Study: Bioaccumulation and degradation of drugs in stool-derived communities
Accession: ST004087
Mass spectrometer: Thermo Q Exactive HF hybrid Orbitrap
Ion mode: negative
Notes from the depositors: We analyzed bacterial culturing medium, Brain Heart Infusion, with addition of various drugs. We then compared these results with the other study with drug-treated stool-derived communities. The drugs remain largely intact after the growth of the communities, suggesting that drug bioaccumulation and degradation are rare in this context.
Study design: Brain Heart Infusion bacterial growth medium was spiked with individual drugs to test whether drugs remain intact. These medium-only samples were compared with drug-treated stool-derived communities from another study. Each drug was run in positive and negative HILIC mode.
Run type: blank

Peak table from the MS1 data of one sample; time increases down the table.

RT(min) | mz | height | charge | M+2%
1.92 | 126.904 | 2.3e4 | - | -
1.92 | 177.062 | 2.1e5 | - | -
1.92 | 164.016 | 3.0e4 | - | -
1.92 | 202.928 | 2.7e4 | - | -
1.92 | 197.808 | 2.6e4 | - | -
1.92 | 342.835 | 2.4e4 | - | -
1.93 | 289.937 | 3.2e4 | - | -
1.93 | 297.037 | 2.9e4 | - | -
1.93 | 125.035 | 2.4e4 | - | -
1.93 | 497.168 | 8.3e4 | - | -
1.93 | 234.158 | 2.6e4 | - | -
1.93 | 174.933 | 2.4e4 | - | -
1.93 | 207.139 | 2.4e4 | - | -
1.94 | 248.080 | 1.5e5 | - | -
1.94 | 72.992 | 1.1e5 | - | -
1.94 | 194.924 | 6.8e4 | - | -
1.94 | 555.221 | 5.0e4 | - | -
1.94 | 321.872 | 2.1e4 | - | -
1.95 | 260.916 | 4.6e4 | - | -
1.95 | 274.997 | 3.6e4 | - | -
1.95 | 276.992 | 3.3e4 | - | -
1.95 | 241.072 | 3.2e4 | - | -
1.95 | 405.017 | 3.1e4 | - | -
1.95 | 295.021 | 2.8e4 | - | -
1.95 | 498.171 | 2.7e4 | - | -
1.95 | 377.007 | 2.6e4 | - | -
1.95 | 379.040 | 2.6e4 | - | -
1.95 | 235.020 | 2.5e4 | - | -
1.95 | 218.988 | 2.4e4 | - | -
1.95 | 124.954 | 2.2e4 | - | -
1.95 | 275.880 | 2.2e4 | - | -
1.95 | 118.926 | 2.2e4 | - | -
1.95 | 137.024 | 6.3e4 | - | -
1.95 | 199.002 | 2.9e4 | - | -
1.95 | 157.050 | 2.5e4 | - | -
1.95 | 457.078 | 2.5e4 | - | -
1.96 | 285.031 | 9.9e4 | - | -
1.96 | 134.014 | 3.0e4 | - | -
1.96 | 379.023 | 2.8e4 | - | -
1.96 | 190.993 | 2.7e4 | - | -
1.96 | 102.933 | 2.7e4 | - | -
1.96 | 134.914 | 2.6e4 | - | -
1.96 | 188.941 | 2.6e4 | - | -
1.96 | 119.053 | 2.3e4 | - | -
1.96 | 226.978 | 2.1e5 | - | -
1.96 | 175.981 | 1.2e5 | - | -
1.96 | 130.115 | 3.7e4 | - | -
1.96 | 101.933 | 2.4e4 | - | -
1.96 | 387.011 | 2.0e4 | - | -
1.96 | 212.911 | 3.4e4 | - | -
1.96 | 127.051 | 2.8e4 | - | -
1.96 | 92.025 | 2.3e4 | - | -
1.96 | 482.790 | 2.3e4 | - | -
1.96 | 103.976 | 2.1e4 | - | -
1.97 | 159.085 | 2.7e4 | - | -
1.97 | 94.916 | 2.5e4 | - | -
1.97 | 211.000 | 3.7e4 | - | -
1.97 | 317.043 | 2.8e4 | - | -
1.97 | 254.990 | 2.6e4 | - | -
1.97 | 401.026 | 2.3e4 | - | -
1.97 | 427.041 | 2.3e4 | - | -
1.98 | 110.024 | 3.9e4 | - | -
1.98 | 124.983 | 2.8e4 | - | -
1.98 | 279.008 | 2.8e4 | - | -
1.98 | 375.028 | 2.1e4 | - | -
1.98 | 113.007 | 2.0e5 | - | -
1.98 | 119.024 | 2.4e4 | - | -
1.99 | 192.928 | 1.6e5 | - | -
1.99 | 294.831 | 2.5e4 | - | -
1.99 | 320.778 | 2.1e4 | - | -
1.99 | 113.008 | 1.5e5 | - | -
1.99 | 91.019 | 6.2e4 | - | -
1.99 | 155.012 | 3.1e4 | - | -
1.99 | 118.992 | 2.6e4 | - | -
1.99 | 169.086 | 2.2e4 | - | -
1.99 | 359.016 | 2.0e4 | - | -
2.00 | 341.836 | 5.1e4 | - | -
2.00 | 214.880 | 2.0e5 | - | -
2.00 | 339.838 | 8.7e4 | - | -
2.00 | 112.989 | 6.4e4 | - | -
2.00 | 216.877 | 6.1e4 | - | -
2.00 | 199.886 | 4.5e4 | - | -
2.00 | 267.874 | 3.2e4 | - | -
2.00 | 126.019 | 2.6e4 | - | -
2.00 | 109.029 | 2.6e4 | - | -
2.00 | 319.231 | 2.5e4 | - | -
2.00 | 342.836 | 2.4e4 | - | -
2.00 | 232.925 | 2.2e4 | - | -
2.00 | 122.032 | 2.1e4 | - | -
2.00 | 130.059 | 3.8e4 | - | -
2.00 | 235.908 | 3.1e4 | - | -
2.00 | 424.797 | 2.4e4 | - | -
2.00 | 283.002 | 2.4e4 | - | -
2.00 | 118.925 | 2.1e4 | - | -
2.01 | 153.899 | 3.7e4 | - | -
2.01 | 488.767 | 2.9e4 | - | -
2.01 | 233.004 | 2.8e4 | - | -
2.01 | 188.941 | 2.3e4 | - | -
2.01 | 184.876 | 2.6e4 | - | -
2.01 | 240.871 | 2.4e4 | - | -
2.01 | 94.916 | 2.2e4 | - | -
2.02 | 193.099 | 2.9e4 | - | -
2.02 | 234.158 | 2.6e4 | - | -
2.02 | 187.002 | 2.5e4 | - | -
2.02 | 457.078 | 2.4e4 | - | -
2.02 | 134.014 | 2.4e4 | - | -
2.02 | 154.014 | 2.4e4 | - | -
2.02 | 265.011 | 2.3e4 | - | -
2.03 | 371.157 | 4.9e4 | - | -
2.03 | 238.915 | 4.7e4 | - | -
2.03 | 223.000 | 3.5e4 | - | -
2.03 | 271.001 | 2.8e4 | - | -
2.03 | 238.995 | 2.1e4 | - | -
2.03 | 334.997 | 3.5e4 | - | -
2.03 | 345.038 | 3.3e4 | - | -
2.03 | 286.996 | 3.3e4 | - | -
2.03 | 364.872 | 3.2e4 | - | -
2.03 | 295.021 | 2.7e4 | - | -
2.03 | 157.069 | 2.3e4 | - | -
2.04 | 241.910 | 4.3e4 | - | -
2.04 | 385.173 | 3.8e4 | - | -
2.04 | 203.013 | 2.2e4 | - | -
2.04 | 335.862 | 2.9e4 | - | -
2.04 | 215.033 | 2.5e4 | - | -
2.04 | 321.872 | 2.3e4 | - | -
2.05 | 119.016 | 3.8e4 | - | -
2.05 | 319.231 | 2.3e4 | - | -
2.05 | 207.139 | 2.2e4 | - | -
2.05 | 146.965 | 2.6e5 | - | -
2.05 | 332.805 | 3.9e4 | - | -
2.05 | 166.050 | 3.5e4 | - | -
2.05 | 345.018 | 3.1e4 | - | -
2.05 | 274.996 | 2.8e4 | - | -
2.05 | 417.037 | 2.7e4 | - | -
2.05 | 347.017 | 2.4e4 | - | -
2.05 | 375.028 | 2.4e4 | - | -
2.05 | 190.051 | 2.2e4 | - | -
2.06 | 249.095 | 3.8e4 | - | -
2.06 | 279.009 | 2.6e4 | - | -
2.06 | 214.071 | 2.4e4 | - | -
2.06 | 281.005 | 2.3e4 | - | -
2.06 | 239.067 | 3.3e4 | - | -
2.06 | 369.019 | 2.7e4 | - | -
2.06 | 134.914 | 2.5e4 | - | -
2.06 | 109.040 | 2.4e4 | - | -
2.06 | 320.778 | 2.4e4 | - | -
2.06 | 190.993 | 2.3e4 | - | -
2.06 | 257.919 | 2.3e4 | - | -
2.06 | 488.766 | 2.0e4 | - | -
2.07 | 118.926 | 2.3e4 | - | -
2.07 | 101.980 | 2.1e4 | - | -
2.07 | 326.903 | 8.0e4 | - | -
2.07 | 264.947 | 4.9e4 | - | -
2.07 | 234.034 | 4.5e4 | - | -
2.07 | 221.004 | 2.7e4 | - | -
2.07 | 92.025 | 2.1e4 | - | -
2.08 | 190.881 | 4.1e4 | - | -
2.08 | 191.928 | 3.8e4 | - | -
2.08 | 221.903 | 3.4e4 | - | -
2.08 | 188.941 | 3.2e4 | - | -
2.08 | 342.836 | 2.6e4 | - | -
2.08 | 221.082 | 2.5e4 | - | -
2.08 | 197.963 | 2.0e5 | - | -
2.08 | 112.989 | 6.4e4 | - | -
2.08 | 200.092 | 3.2e4 | - | -
2.08 | 196.947 | 3.1e4 | - | -
2.08 | 124.983 | 3.0e4 | - | -
2.08 | 196.921 | 2.9e4 | - | -
2.08 | 269.022 | 2.6e4 | - | -
2.08 | 357.000 | 2.5e4 | - | -
2.08 | 98.906 | 2.4e4 | - | -
2.08 | 145.086 | 2.3e4 | - | -
2.08 | 157.050 | 2.1e4 | - | -
2.08 | 165.022 | 1.2e5 | - | -
2.08 | 180.973 | 1.0e5 | - | -
2.08 | 303.008 | 3.3e4 | - | -
2.08 | 86.024 | 2.6e4 | - | -
2.08 | 379.040 | 2.5e4 | - | -
2.08 | 169.086 | 2.3e4 | - | -
2.08 | 253.075 | 2.1e4 | - | -
2.09 | 137.024 | 6.1e4 | - | -
2.09 | 347.034 | 3.2e4 | - | -
2.09 | 424.797 | 3.0e4 | - | -
2.09 | 170.987 | 2.9e4 | - | -
2.09 | 178.066 | 2.7e4 | - | -
2.09 | 297.037 | 2.4e4 | - | -
2.09 | 399.010 | 2.7e4 | - | -
2.09 | 401.026 | 2.4e4 | - | -
2.09 | 187.002 | 2.4e4 | - | -
2.09 | 337.013 | 2.4e4 | - | -
2.10 | 357.141 | 7.7e4 | - | -
2.10 | 417.037 | 2.7e4 | - | -
2.10 | 376.813 | 1.3e5 | - | -
2.10 | 159.029 | 6.8e4 | - | -
2.10 | 125.005 | 5.0e4 | - | -
2.10 | 250.884 | 4.0e4 | - | -
2.10 | 192.932 | 3.1e4 | - | -
2.10 | 146.024 | 2.5e4 | - | -
2.10 | 154.995 | 2.2e4 | - | -
2.11 | 248.960 | 7.3e4 | - | -
2.11 | 190.932 | 3.7e4 | - | -
2.11 | 143.034 | 3.1e4 | - | -
2.11 | 90.999 | 3.1e4 | - | -
2.11 | 156.030 | 2.8e4 | - | -
2.11 | 367.021 | 2.5e4 | - | -
2.11 | 400.792 | 2.4e4 | - | -
2.11 | 194.905 | 8.2e4 | - | -
2.11 | 141.030 | 2.7e4 | - | -
2.11 | 143.071 | 2.3e4 | - | -
2.11 | 177.040 | 2.3e4 | - | -
2.11 | 178.883 | 2.2e4 | - | -
2.11 | 124.983 | 2.2e4 | - | -
2.11 | 453.861 | 2.1e4 | - | -
2.11 | 166.996 | 2.0e4 | - | -
2.12 | 189.040 | 8.1e4 | - | -
2.12 | 178.904 | 5.1e4 | - | -
2.12 | 274.890 | 4.4e4 | - | -
2.12 | 342.877 | 3.7e4 | - | -
2.12 | 317.023 | 3.3e4 | - | -
2.12 | 351.029 | 3.0e4 | - | -
2.12 | 173.081 | 2.3e4 | - | -
2.12 | 89.024 | 2.4e5 | - | -
2.12 | 197.889 | 1.3e5 | - | -
2.12 | 330.807 | 9.7e4 | - | -
2.12 | 123.019 | 2.6e4 | - | -
2.12 | 285.017 | 2.3e4 | - | -
2.12 | 154.928 | 2.3e4 | - | -
2.12 | 112.040 | 2.2e4 | - | -
2.12 | 92.025 | 2.2e4 | - | -
2.13 | 248.887 | 1.2e5 | - | -
2.13 | 91.019 | 8.9e4 | - | -
2.13 | 196.894 | 6.5e4 | - | -
2.13 | 327.859 | 4.7e4 | - | -
2.13 | 74.024 | 2.9e4 | - | -
2.13 | 224.908 | 2.5e4 | - | -
2.13 | 122.032 | 2.2e4 | - | -
2.13 | 244.986 | 2.1e4 | - | -
2.13 | 427.040 | 2.1e4 | - | -
2.14 | 61.996 | 3.5e4 | - | -
2.14 | 218.963 | 3.5e4 | - | -
2.14 | 256.921 | 3.1e4 | - | -
2.14 | 172.941 | 3.1e4 | - | -
2.14 | 386.873 | 2.7e4 | - | -
2.14 | 157.069 | 2.6e4 | - | -
2.14 | 445.032 | 2.5e4 | - | -
2.14 | 331.933 | 2.5e4 | - | -
2.14 | 100.003 | 8.7e4 | - | -
2.14 | 137.986 | 6.4e4 | - | -
2.14 | 210.969 | 4.7e4 | - | -
2.14 | 172.830 | 2.7e4 | - | -
2.14 | 103.976 | 2.7e4 | - | -
2.14 | 375.816 | 2.5e4 | - | -
2.14 | 168.836 | 2.4e4 | - | -
2.14 | 307.020 | 2.0e4 | - | -
2.14 | 273.891 | 8.4e4 | - | -
2.14 | 139.998 | 5.0e4 | - | -
2.14 | 242.907 | 3.7e4 | - | -
2.14 | 187.018 | 3.2e4 | - | -
2.14 | 217.029 | 2.9e4 | - | -
2.14 | 80.974 | 2.3e4 | - | -
2.14 | 111.008 | 2.3e4 | - | -
2.15 | 189.017 | 2.9e4 | - | -
2.15 | 343.021 | 2.6e4 | - | -
2.15 | 233.936 | 3.3e4 | - | -
2.15 | 61.978 | 3.2e4 | - | -
2.15 | 159.085 | 2.6e4 | - | -
2.15 | 332.849 | 2.5e4 | - | -
2.15 | 257.919 | 2.2e4 | - | -
2.15 | 127.003 | 2.2e4 | - | -
2.16 | 230.882 | 1.1e5 | - | -
2.16 | 210.931 | 5.7e4 | - | -
2.16 | 247.082 | 4.0e4 | - | -
2.16 | 377.842 | 3.5e4 | - | -
2.16 | 279.857 | 3.3e4 | - | -
2.16 | 233.104 | 2.9e4 | - | -
2.16 | 126.019 | 2.7e4 | - | -
2.16 | 186.934 | 2.5e4 | - | -
2.16 | 374.817 | 2.3e4 | - | -
2.16 | 150.915 | 2.1e4 | - | -
2.16 | 174.956 | 6.2e4 | - | -
2.16 | 190.878 | 4.1e4 | - | -
2.16 | 131.071 | 3.5e4 | - | -
2.16 | 190.932 | 3.1e4 | - | -
2.16 | 288.947 | 2.9e4 | - | -
2.16 | 186.077 | 2.7e4 | - | -
2.16 | 68.984 | 2.4e4 | - | -
2.16 | 190.050 | 2.3e4 | - | -
2.16 | 415.021 | 2.1e4 | - | -
2.17 | 112.962 | 2.2e5 | - | -
2.17 | 172.957 | 9.3e4 | - | -
2.17 | 316.875 | 4.9e4 | - | -
2.17 | 224.999 | 4.0e4 | - | -
2.17 | 235.953 | 3.8e4 | - | -
2.17 | 400.792 | 2.8e4 | - | -
2.17 | 94.916 | 2.8e4 | - | -
2.17 | 208.934 | 1.6e5 | - | -
2.17 | 286.951 | 1.3e5 | - | -
2.17 | 385.874 | 1.0e5 | - | -
2.17 | 104.953 | 5.9e4 | - | -
2.17 | 112.003 | 3.7e4 | - | -
2.17 | 238.915 | 3.3e4 | - | -
2.17 | 403.022 | 2.5e4 | - | -
2.18 | 325.862 | 1.1e5 | - | -
2.18 | 398.795 | 5.6e4 | - | -
2.18 | 262.854 | 5.3e4 | - | -
2.18 | 232.879 | 4.7e4 | - | -
2.18 | 130.874 | 3.8e4 | - | -
2.18 | 173.045 | 3.6e4 | - | -
2.18 | 61.979 | 3.5e4 | - | -
2.18 | 122.975 | 3.5e4 | - | -
2.18 | 251.021 | 3.2e4 | - | -
2.18 | 112.040 | 2.3e4 | - | -
2.18 | 301.048 | 2.3e4 | - | -
2.19 | 112.964 | 1.9e5 | - | -
2.19 | 208.973 | 4.2e4 | - | -
2.19 | 124.885 | 3.7e4 | - | -
2.19 | 130.060 | 3.0e4 | - | -
2.19 | 155.874 | 3.0e4 | - | -
2.19 | 124.954 | 2.5e4 | - | -
2.19 | 229.874 | 2.4e4 | - | -
2.19 | 182.896 | 2.3e5 | - | -
2.19 | 191.855 | 2.3e5 | - | -
2.19 | 102.956 | 1.9e5 | - | -
2.19 | 92.919 | 8.7e4 | - | -
2.19 | 114.055 | 6.0e4 | - | -
2.19 | 368.781 | 3.9e4 | - | -
2.19 | 128.062 | 3.4e4 | - | -
2.19 | 189.907 | 2.3e4 | - | -
2.20 | 141.867 | 2.3e5 | - | -
2.20 | 240.855 | 2.3e5 | - | -
2.20 | 174.864 | 1.0e5 | - | -
2.20 | 168.875 | 5.8e4 | - | -
2.20 | 136.893 | 5.6e4 | - | -
2.20 | 320.778 | 4.8e4 | - | -
2.20 | 366.784 | 4.4e4 | - | -
2.20 | 306.773 | 4.1e4 | - | -
2.20 | 213.879 | 2.3e5 | - | -
2.20 | 299.919 | 1.1e5 | - | -
2.20 | 215.877 | 7.8e4 | - | -
2.20 | 234.851 | 6.1e4 | - | -
2.20 | 308.770 | 5.2e4 | - | -
2.21 | 96.969 | 2.4e5 | - | -
2.21 | 267.848 | 1.3e5 | - | -
2.21 | 199.855 | 1.2e5 | - | -
2.21 | 263.889 | 8.8e4 | - | -
2.21 | 184.876 | 7.0e4 | - | -
2.21 | 333.839 | 5.8e4 | - | -
2.21 | 215.033 | 4.2e4 | - | -
2.21 | 135.920 | 2.9e4 | - | -
2.22 | 110.898 | 2.6e5 | - | -
2.22 | 181.837 | 2.5e5 | - | -
2.22 | 128.998 | 2.4e5 | - | -
2.22 | 223.029 | 2.4e5 | - | -
2.22 | 148.043 | 2.3e5 | - | -
2.22 | 96.921 | 2.3e5 | - | -
2.22 | 159.845 | 2.1e5 | - | -
2.22 | 172.842 | 1.8e5 | - | -
2.22 | 72.942 | 1.8e5 | - | -
2.22 | 130.995 | 1.6e5 | - | -
2.22 | 215.868 | 1.6e5 | - | -
2.22 | 152.883 | 1.5e5 | - | -
2.22 | 217.865 | 1.1e5 | - | -
2.22 | 176.836 | 1.0e5 | - | -
2.22 | 301.863 | 8.7e4 | - | -
2.22 | 63.955 | 8.7e4 | - | -
2.22 | 179.902 | 5.5e4 | - | -
2.22 | 78.958 | 3.4e4 | - | -
2.22 | 64.954 | 3.4e4 | - | -
2.22 | 119.024 | 3.0e4 | - | -
2.23 | 119.946 | 2.6e5 | - | -
2.23 | 221.903 | 2.6e5 | - | -
2.23 | 179.840 | 2.5e5 | - | -
2.23 | 225.026 | 2.4e5 | - | -
2.23 | 70.945 | 2.3e5 | - | -
2.23 | 174.839 | 2.3e5 | - | -
2.23 | 209.834 | 1.9e5 | - | -
2.23 | 125.872 | 1.7e5 | - | -
2.23 | 199.753 | 1.6e5 | - | -
2.23 | 155.865 | 1.6e5 | - | -
2.23 | 134.894 | 1.3e5 | - | -
2.23 | 154.928 | 1.2e5 | - | -
2.23 | 282.985 | 1.1e5 | - | -
2.23 | 64.455 | 9.1e4 | - | -
2.23 | 223.900 | 8.9e4 | - | -
2.23 | 177.913 | 8.6e4 | - | -
2.23 | 220.853 | 8.4e4 | - | -
2.23 | 220.798 | 8.4e4 | - | -
2.23 | 132.946 | 8.3e4 | - | -
2.23 | 121.943 | 8.0e4 | - | -
2.23 | 222.842 | 7.8e4 | - | -
2.23 | 246.913 | 7.6e4 | - | -
2.23 | 168.857 | 7.5e4 | - | -
2.23 | 168.832 | 6.9e4 | - | -
2.23 | 299.866 | 2.3e5 | - | -
2.23 | 297.869 | 2.2e5 | - | -
2.23 | 150.886 | 1.8e5 | - | -
2.23 | 203.799 | 1.7e5 | - | -
2.23 | 261.892 | 1.4e5 | - | -
2.23 | 164.797 | 1.4e5 | - | -
2.23 | 164.876 | 1.2e5 | - | -
